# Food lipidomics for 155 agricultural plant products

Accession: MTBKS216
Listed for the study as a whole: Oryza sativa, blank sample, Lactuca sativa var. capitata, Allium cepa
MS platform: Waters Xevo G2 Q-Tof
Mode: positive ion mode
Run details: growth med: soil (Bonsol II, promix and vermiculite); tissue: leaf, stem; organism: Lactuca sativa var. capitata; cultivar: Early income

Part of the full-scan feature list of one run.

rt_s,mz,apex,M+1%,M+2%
372,716.522,7.6e2,38,-
372,897.701,4.8e2,-,-
373,165.128,1.6e3,-,-
373,691.507,9.1e2,-,-
373,823.668,7.4e2,-,-
373,680.639,7.3e2,-,-
373,854.665,4.8e2,-,-
373,824.692,4.7e2,-,-
373,910.755,4.2e2,-,-
373,551.438,3.9e2,-,-
375,507.476,1.6e3,-,-
375,427.304,1.6e3,-,-
375,426.304,5.7e2,-,-
375,599.499,3.4e2,-,-
377,784.599,9.6e2,68,-
377,896.716,7.9e2,-,-
377,524.510,4.2e2,-,-
378,714.525,1.1e3,-,-
378,863.679,7.3e2,-,-
378,840.671,4.6e2,-,-
378,1035.746,4.2e2,-,-
378,928.782,3.7e2,-,-
378,1036.804,3.4e2,-,-
378,792.567,3.3e2,-,-
378,844.587,3.2e2,-,-
379,870.593,9.3e2,-,-
379,426.294,7.7e2,-,-
379,873.689,4.7e2,-,-
381,712.490,1.4e3,-,-
381,784.561,1.2e3,-,-
381,461.375,6.1e2,-,-
381,710.467,4.7e2,-,-
381,611.488,3.7e2,-,-
381,695.459,3.6e2,-,-
381,682.674,1.4e3,-,-
381,425.801,8.7e2,-,-
381,170.128,6.7e2,-,-
381,188.958,6.1e2,-,-
381,850.605,3.2e2,-,-
381,139.122,3.2e2,-,-
383,535.431,1.3e3,-,-
383,1030.748,1.1e3,-,-
383,876.265,1.0e3,-,-
383,844.676,7.3e2,-,-
383,551.428,6.0e2,-,-
383,1461.971,5.7e2,-,-
383,761.594,4.8e2,-,-
383,784.538,4.6e2,-,-
383,809.554,3.6e2,-,-
383,695.474,3.1e2,-,-
385,873.710,7.9e2,-,-
385,188.956,7.5e2,-,-
385,279.153,3.0e2,-,-
387,760.580,8.4e2,-,-
387,536.435,8.2e2,-,-
387,781.549,7.1e2,-,-
387,945.764,5.6e2,-,-
387,461.383,4.8e2,-,-
387,637.575,4.0e2,-,-
387,569.444,4.0e2,-,-
388,391.284,1.5e3,19,-
388,782.556,1.1e3,-,-
388,847.710,8.3e2,-,-
388,895.534,8.0e2,-,-
388,749.617,7.5e2,-,-
388,785.571,6.3e2,-,-
388,582.438,4.4e2,-,-
388,554.538,3.6e2,-,-
388,203.178,3.5e2,-,-
389,1055.787,5.8e2,-,-
389,536.446,5.0e2,-,-
389,614.576,3.3e2,-,-
390,617.550,1.5e3,-,-
390,859.711,7.4e2,-,-
390,781.641,6.0e2,-,-
390,1460.977,4.4e2,-,-
391,784.577,1.6e3,-,-
391,772.278,8.4e2,-,-
391,909.529,4.5e2,-,-
392,886.731,7.5e2,34,-
392,774.281,5.5e2,-,-
392,1055.750,5.4e2,-,-
392,917.581,5.3e2,-,-
392,582.480,4.7e2,-,-
392,720.665,4.5e2,63,-
392,875.541,3.2e2,-,-
393,895.544,6.4e2,-,-
393,507.477,5.3e2,-,-
393,190.962,4.8e2,-,-
393,475.430,4.0e2,-,-
393,894.559,9.7e2,-,-
393,892.536,6.8e2,-,-
393,1026.831,3.1e2,-,-
394,884.713,1.3e3,-,-
394,1034.820,8.9e2,-,-
394,907.529,6.0e2,-,-
395,874.743,6.4e2,-,-
395,575.508,5.4e2,-,-
395,720.656,4.1e2,-,-
395,425.797,3.2e2,-,-
